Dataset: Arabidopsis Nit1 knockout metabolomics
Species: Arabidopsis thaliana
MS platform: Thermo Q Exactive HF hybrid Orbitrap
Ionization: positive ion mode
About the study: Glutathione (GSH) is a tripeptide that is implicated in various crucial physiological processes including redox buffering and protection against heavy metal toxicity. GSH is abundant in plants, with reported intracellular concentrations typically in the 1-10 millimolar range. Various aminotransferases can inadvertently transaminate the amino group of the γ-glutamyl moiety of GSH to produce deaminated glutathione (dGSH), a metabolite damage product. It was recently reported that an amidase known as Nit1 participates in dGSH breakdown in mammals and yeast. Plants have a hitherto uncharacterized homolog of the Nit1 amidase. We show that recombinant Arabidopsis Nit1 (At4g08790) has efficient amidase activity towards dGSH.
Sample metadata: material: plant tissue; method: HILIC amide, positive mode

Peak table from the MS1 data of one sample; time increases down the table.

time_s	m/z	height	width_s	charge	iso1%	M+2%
81	202.1440	9.2e5	2	-	-	-
81	237.0872	4.9e6	2	1	11	-
81	224.0234	4.6e6	2	-	-	-
81	142.1228	4.4e6	2	-	-	-
81	130.0651	4.3e6	2	1	16	-
81	279.1199	3.5e6	1	-	-	-
81	253.9977	2.2e6	2	-	-	-
81	124.1123	2.2e6	2	-	-	-
81	165.1124	1.9e6	2	-	-	-
81	204.1056	1.8e6	2	-	-	-
81	114.0551	1.7e6	2	-	-	-
81	153.0911	1.6e6	2	-	-	-
81	209.0810	1.6e6	2	-	-	-
81	340.1947	1.5e6	2	-	-	-
81	243.0866	1.4e6	1	-	-	-
81	184.1334	1.4e6	2	-	-	-
81	107.0857	1.3e6	2	-	-	-
81	125.0963	1.3e6	2	-	-	-
81	229.1551	1.2e6	1	-	-	-
81	223.1164	1.1e6	2	-	-	-
81	245.1386	1.1e6	2	-	-	-
81	103.0577	9.4e5	2	-	-	-
81	226.0842	9.3e5	2	-	-	-
82	96.0445	7.1e6	1	-	-	-
82	178.0357	5.9e6	9	-	-	-
82	180.0691	5.3e6	2	-	-	-
82	207.1053	5.1e6	1	-	-	-
82	252.0184	2.5e6	2	-	-	-
82	236.0234	2.1e6	2	-	-	-
82	114.0374	1.7e6	8	-	-	-
82	296.0249	1.5e6	2	-	-	-
82	152.1071	1.5e6	2	-	-	-
82	211.0070	1.1e6	1	-	-	-
82	230.0306	1.1e6	1	-	-	-
82	402.1401	9.7e5	2	-	-	-
82	155.0816	9.1e5	2	-	-	-
82	176.0742	6.5e6	2	-	-	-
82	156.1021	5.5e6	2	1	10	-
82	321.1483	3.7e6	1	-	-	-
82	212.0233	3.4e6	2	-	-	-
